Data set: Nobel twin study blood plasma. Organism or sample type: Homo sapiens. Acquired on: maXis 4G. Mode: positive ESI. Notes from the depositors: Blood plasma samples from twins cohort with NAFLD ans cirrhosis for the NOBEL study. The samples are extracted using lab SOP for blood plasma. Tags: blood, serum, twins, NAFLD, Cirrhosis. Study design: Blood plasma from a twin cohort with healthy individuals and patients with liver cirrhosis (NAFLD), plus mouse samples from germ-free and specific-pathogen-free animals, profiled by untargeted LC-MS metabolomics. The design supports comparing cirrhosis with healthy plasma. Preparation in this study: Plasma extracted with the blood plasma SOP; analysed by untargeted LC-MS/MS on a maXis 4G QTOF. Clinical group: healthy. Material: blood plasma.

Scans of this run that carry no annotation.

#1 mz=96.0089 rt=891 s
           n     m/z (Th)         Int.
--------------------------------------
           1       77.932          156
           2       81.995          232
           3       86.006          999
           4       96.007          691

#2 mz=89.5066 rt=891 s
           n     m/z (Th)         Int.
--------------------------------------
           1       77.999          173
           2       82.996           28
           3       86.007           23
           4       87.004          999

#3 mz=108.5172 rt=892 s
           n     m/z (Th)         Int.
--------------------------------------
           1       77.998          222
           2       82.996           51
           3       86.006           44
           4       87.004          999
           5       95.012           64
           6       96.009          619
           7       99.947           22
           8      105.015           69

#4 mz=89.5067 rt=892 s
           n     m/z (Th)         Int.
--------------------------------------
           1       77.999          193
           2       82.996           29
           3       87.004          999

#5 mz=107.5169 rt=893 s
           n     m/z (Th)         Int.
--------------------------------------
           1       77.000          254
           2       77.998           66
           3       85.005           86
           4       86.006          999
           5       87.004          352
           6       88.932          135
           7       95.011          288
           8       96.008          264
           9      104.018          103
          10      105.015           67

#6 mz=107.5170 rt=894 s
           n     m/z (Th)         Int.
--------------------------------------
           1       77.001          180
           2       79.943           73
           3       86.006          999
           4       87.003          483
           5       88.930          108
           6       89.939           95
           7       95.012          302
           8       96.009          375
           9       96.033           78
          10       98.015          110

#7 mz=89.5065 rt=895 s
           n     m/z (Th)         Int.
--------------------------------------
           1       77.999          162
           2       82.996           36
           3       87.004          999
           4       88.005           32

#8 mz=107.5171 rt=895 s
           n     m/z (Th)         Int.
--------------------------------------
           1       76.999          259
           2       77.998          100
           3       86.006          999
           4       87.004          423
           5       88.931          245
           6       93.021          154
           7       95.012          457
           8       96.009          368
           9      104.016          121
          10      105.038          103

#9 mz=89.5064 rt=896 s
           n     m/z (Th)         Int.
--------------------------------------
           1       77.999          155
           2       82.996           45
           3       85.022           20
           4       86.007           32
           5       87.004          999
           6       88.004           28

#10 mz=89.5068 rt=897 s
           n     m/z (Th)         Int.
--------------------------------------
           1       77.998          217
           2       82.996           45
           3       86.006           42
           4       87.004          999

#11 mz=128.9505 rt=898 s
           n     m/z (Th)         Int.
--------------------------------------
           1       84.080          185
           2       84.959          197
           3       88.952          188
           4       89.940          404
           5       90.904          222
           6       90.947          340
           7      107.951          289
           8      111.971          261
           9      113.963          808
          10      128.950          999

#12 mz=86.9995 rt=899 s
           n     m/z (Th)         Int.
--------------------------------------
           1       77.998          675
           2       78.999          353
           3       79.946          264
           4       82.997          536
           5       84.941          176
           6       84.960          999

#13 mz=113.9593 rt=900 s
           n     m/z (Th)         Int.
--------------------------------------
           1       79.998           98
           2       84.995           74
           3       88.953           73
           4       89.003          122
           5       90.001           74
           6       90.947          999
           7       98.007          379
           8       99.006          122
           9      100.943          212
          10      111.968          163

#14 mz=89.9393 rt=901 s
           n     m/z (Th)         Int.
--------------------------------------
           1       78.000          378
           2       79.941           56
           3       82.996           73
           4       87.004          999
           5       89.939           75

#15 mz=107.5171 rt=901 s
           n     m/z (Th)         Int.
--------------------------------------
           1       77.998          182
           2       81.938           48
           3       86.008           46
           4       87.004          999
           5       88.932           39
           6       96.009          274
           7       99.947           36
           8      105.013           20
           9      105.936           25
